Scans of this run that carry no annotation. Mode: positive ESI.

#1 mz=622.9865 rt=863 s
# mz Abund
540.0060 100
477.9865 39
558.0143 34
393.9709 22
475.9932 19
620.4039 17
455.9845 14
415.9701 14
351.9575 12
413.9807 12
331.9567 11
620.9076 11
541.0023 10
373.9648 9
287.9433 8
595.3863 7
395.9651 7
457.9822 6
478.9768 6
621.4048 6
353.9529 6
289.9439 6
290.9278 5
292.9184 5
602.0307 5
333.9472 4

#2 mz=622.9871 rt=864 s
# mz Abund
540.0065 100
558.0144 31
477.9865 29
393.9705 18
413.9750 14
620.4087 13
475.9919 13
455.9936 12
620.9180 11
541.0039 10
415.9713 10
331.9512 7
457.9832 7
478.9865 6
351.9555 5
245.9331 5
329.9542 5
291.9358 5
595.3908 5
287.9452 5
289.9443 5
352.9491 5
354.9331 4
269.9335 4
559.0282 4
373.9616 4
395.9671 4
311.9457 3
349.9633 3
333.9481 3

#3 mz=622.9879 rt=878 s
# mz Abund
540.0040 100
477.9875 35
558.0157 34
455.9879 20
393.9716 17
475.9923 17
413.9750 14
415.9694 13
541.0084 12
351.9584 11
331.9504 9
457.9821 6
289.9415 5
269.9388 5
478.9844 5
290.9232 5
247.9321 4
559.0216 4
373.9612 4
395.9658 4
411.9780 4
353.9532 4
309.9492 4

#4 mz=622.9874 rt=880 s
# mz Abund
540.0075 100
477.9902 42
558.0148 33
455.9839 26
393.9694 24
475.9946 22
413.9767 16
541.0048 14
331.9533 12
415.9739 10
351.9583 9
353.9566 8
289.9418 8
125.9904 8
478.9795 7
457.9759 6
290.9253 5
287.9490 5
269.9375 5

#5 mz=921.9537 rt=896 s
# mz Abund
622.0300 100
95.0079 51
789.5613 49
676.6850 48
366.8456 47
145.0524 43
138.9529 43
862.5218 42
487.0565 40
178.8893 39
638.5596 38
686.5178 38
771.5601 38
830.1949 37
490.0241 36
702.6718 36
314.8511 35
474.8110 35
778.6241 35
906.7487 35
803.5613 35
520.9408 34
860.5781 34
818.5542 34
832.7877 34
366.0253 32
825.5117 32

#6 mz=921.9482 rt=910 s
# mz Abund
622.0402 100
778.9862 72
708.5750 46
668.5971 46
477.9994 45
721.5259 43
301.1304 42
574.1481 42
785.4303 39
844.5896 37
745.9269 37

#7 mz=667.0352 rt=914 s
# mz Abund
622.0308 100
623.0291 17
540.0074 11
455.9931 7
558.0129 5
621.9452 5
475.9887 4
498.3758 3

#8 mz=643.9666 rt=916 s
# mz Abund
602.0248 100
336.7381 64
471.7394 53
349.8670 53
191.9636 50
603.0131 42
324.2083 40
264.9907 39
589.7535 39
97.0646 39
578.7242 37
409.1853 36
143.1348 35
307.0242 35
416.8825 35
362.8480 35
489.8327 34
486.8145 33
538.4579 33
582.0332 33
439.7932 33
455.9864 33

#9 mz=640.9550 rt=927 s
# mz Abund
602.0214 100
430.2482 60
199.0230 54
404.9139 51
323.3741 43
393.9412 42
469.8924 42
441.2173 41
236.0284 41
372.9853 39
603.0124 39
521.7684 39

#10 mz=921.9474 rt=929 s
# mz Abund
622.0258 100
789.9954 71
828.5623 63
845.4905 59
478.8580 57
517.8038 55
683.7170 51
789.5535 51
763.8898 51
140.0718 49
360.1370 48
616.8542 47
227.1063 46
228.9311 45
305.2476 45
536.7715 45
829.7831 43

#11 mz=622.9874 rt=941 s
# mz Abund
540.0045 100
477.9868 39
558.0131 33
475.9915 24
455.9855 23
393.9698 22
413.9747 18
415.9712 16
331.9523 14
351.9594 9
541.0073 9
457.9793 7
289.9416 6
269.9357 6
333.9471 5
478.9861 5
559.0180 5
311.9469 5
287.9461 5
291.9370 5
353.9535 4
329.9570 4

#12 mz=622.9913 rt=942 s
# mz Abund
540.0038 100
477.9875 46
558.0154 39
475.9921 24
393.9689 24
455.9857 21
413.9774 17
331.9521 17
541.0044 13
415.9706 12
351.9593 10
457.9831 8
349.9632 6
289.9414 6
352.9459 6
373.9630 6
311.9463 5
333.9469 5
329.9557 5
478.9852 4
395.9651 4
559.0146 4
291.9378 4
269.9389 4
125.9898 4

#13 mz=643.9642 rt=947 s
# mz Abund
602.0276 100
442.4922 35
206.9627 32
393.8077 27
603.0297 27
501.1696 26
562.8156 25
425.9605 25
629.9084 25
527.8049 25
530.7780 24
199.0637 23
520.0085 23
508.9924 23
193.0994 23
507.0064 23
619.8865 23
494.7939 22
455.1301 22
395.9564 22
481.2638 21
526.7686 21

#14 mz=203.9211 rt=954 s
# mz Abund
185.9255 100
166.9475 55
167.9172 50
168.9213 42
177.9107 28
148.9350 22
201.9611 20
117.9625 18
186.8875 16
149.9314 15
194.9084 15
125.0034 14
186.9423 14
129.9768 13
152.9077 13
167.0177 12
200.9790 12

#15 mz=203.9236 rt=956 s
# mz Abund
185.9244 100
166.9450 69
167.9167 49
186.9353 35
177.9169 29
201.9173 26
184.9497 25
150.9341 24
149.9077 21
155.9755 21
170.0527 17
187.9296 17
118.9447 16
168.9125 16
177.9438 15
185.0427 15
186.0463 15
188.9677 14
164.9686 14
148.9362 13
178.9136 13
134.0385 13
160.9089 12
161.0609 11

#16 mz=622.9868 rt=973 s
# mz Abund
540.0035 100
477.9879 39
558.0136 30
393.9680 22
475.9925 20
455.9841 20
413.9738 14
541.0063 14
415.9716 11
331.9535 11
289.9400 9
351.9600 8
373.9647 6
457.9808 6
329.9559 5
478.9922 5
269.9363 5
290.9259 4
353.9550 4
559.0107 4
333.9509 4

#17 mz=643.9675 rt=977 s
# mz Abund
602.0189 100
501.9958 31
565.8151 28
541.8031 26
493.8510 25
637.9699 25
387.8984 24
310.9810 23
544.8430 23
402.6834 23
425.1620 23
563.0087 23

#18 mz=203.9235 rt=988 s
# mz Abund
167.9144 100
185.9267 85
150.9102 68
186.9379 57
186.0503 37
184.9653 36
168.9313 35
165.9051 34
149.9100 31
166.9411 29
132.9621 27
157.0754 26
184.9021 25
177.9089 21
135.9678 19
187.9274 19
132.8983 19

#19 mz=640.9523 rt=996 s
# mz Abund
602.0277 100
444.7654 40
161.9464 37
582.0247 37
581.8233 34
547.7841 33
475.8111 33
438.9247 30
518.0241 29
370.0027 28
408.8767 28
635.9060 28
225.0416 27
422.9368 27
392.4112 27
506.8275 27

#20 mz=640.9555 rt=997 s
# mz Abund
602.0208 100
582.0244 35
603.0153 32
319.9984 25
513.8698 25
535.9635 25
624.7242 25
382.8281 23

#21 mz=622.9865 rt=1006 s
# mz Abund
540.0078 100
477.9898 37
558.0173 33
475.9932 22
393.9709 20
455.9867 20
413.9764 14
541.0113 13
415.9762 13
331.9539 11
351.9584 9
289.9433 7
373.9629 5
353.9511 5
269.9341 5
125.9922 4
290.9276 4

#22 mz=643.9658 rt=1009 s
# mz Abund
602.0275 100
433.0009 44
504.7607 42
562.9949 42
228.9862 40
376.9042 40
522.7012 40
571.7493 39

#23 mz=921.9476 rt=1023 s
# mz Abund
622.0319 100
544.8929 49
279.1120 37
337.8801 36
680.6492 31
808.0273 29

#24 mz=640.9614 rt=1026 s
# mz Abund
602.0136 100
563.0770 58
137.9781 53
335.1664 52
322.0219 45
509.6694 44
622.1542 43

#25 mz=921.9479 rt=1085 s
# mz Abund
622.0363 100
790.0021 36
645.9644 29
704.9534 29
580.2827 29
812.6345 28
409.2099 26
660.6671 26
751.6870 25
596.8833 24
695.2546 22
816.7261 22
570.7030 22
661.5591 21
505.1807 21
577.9604 21
281.8646 21
565.8392 21
590.2124 21
805.4464 21
677.9831 20
749.0942 20

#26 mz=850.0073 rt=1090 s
# mz Abund
229.0498 100
644.0093 68
645.0056 13
272.0868 8
476.0041 8
534.2404 8
240.9482 8
752.6110 8
408.9435 8
457.2043 8
543.8165 8
557.7696 7
230.0518 7
506.9482 7
645.9659 7
746.8484 7
807.9989 7
281.1356 6
267.1164 6
510.9037 6
396.0476 6
765.0323 6
268.9654 6
225.1231 6
529.0156 6
549.4454 6
645.6653 6
648.1195 6
479.1242 6

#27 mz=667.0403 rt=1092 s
# mz Abund
622.0244 100
623.0195 14
540.0108 11
558.0253 5
393.9666 4
317.1268 4
477.9852 4
164.9260 3
405.1289 3
556.1927 3
403.8676 3
457.9841 3
469.1272 3

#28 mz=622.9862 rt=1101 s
# mz Abund
540.0057 100
477.9890 38
558.0162 30
393.9698 28
455.9866 22
475.9942 22
413.9747 15
331.9537 14
415.9703 14
541.0101 13
351.9596 10
457.9838 8
269.9357 7
289.9430 6
329.9573 6
395.9655 5
559.0178 5
478.9856 5
373.9630 5
353.9521 4
411.9804 4
333.9496 4

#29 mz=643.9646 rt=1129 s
# mz Abund
642.4313 100
166.0890 13
160.9918 10
597.3196 8
341.3456 7
289.1620 7
200.9188 7
99.0383 7
642.2374 6
223.0828 6
251.1273 6
144.0784 6
283.1750 6
347.1702 6
373.2246 6
151.0109 6
311.1264 6
136.0967 5
240.9144 5
101.0575 5
122.0444 5
641.2937 5
177.1109 5
173.1347 5
261.1085 5
137.0550 5
269.0209 5
216.0655 5
200.8617 4
135.0862 4
250.1120 4
338.9664 4
556.2875 4
237.0730 4
343.1933 4
181.0785 4

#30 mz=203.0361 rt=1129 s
# mz Abund
186.0488 100
185.0405 56
188.0462 18
187.0499 12
154.0757 9
115.0548 8
184.0389 7
152.0618 7
125.0002 7
114.9571 7
175.0636 6
153.0691 6
116.9714 6
171.0361 6
118.9663 6
132.9597 6
127.0203 5
146.9356 5
130.9426 5
128.0078 5
186.0982 5

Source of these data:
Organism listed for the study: Colostethus panamansis
MS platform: maXis
Sample: setting: dorsal skin; medium: R2A broth; extract: ethyl acetate
Dataset: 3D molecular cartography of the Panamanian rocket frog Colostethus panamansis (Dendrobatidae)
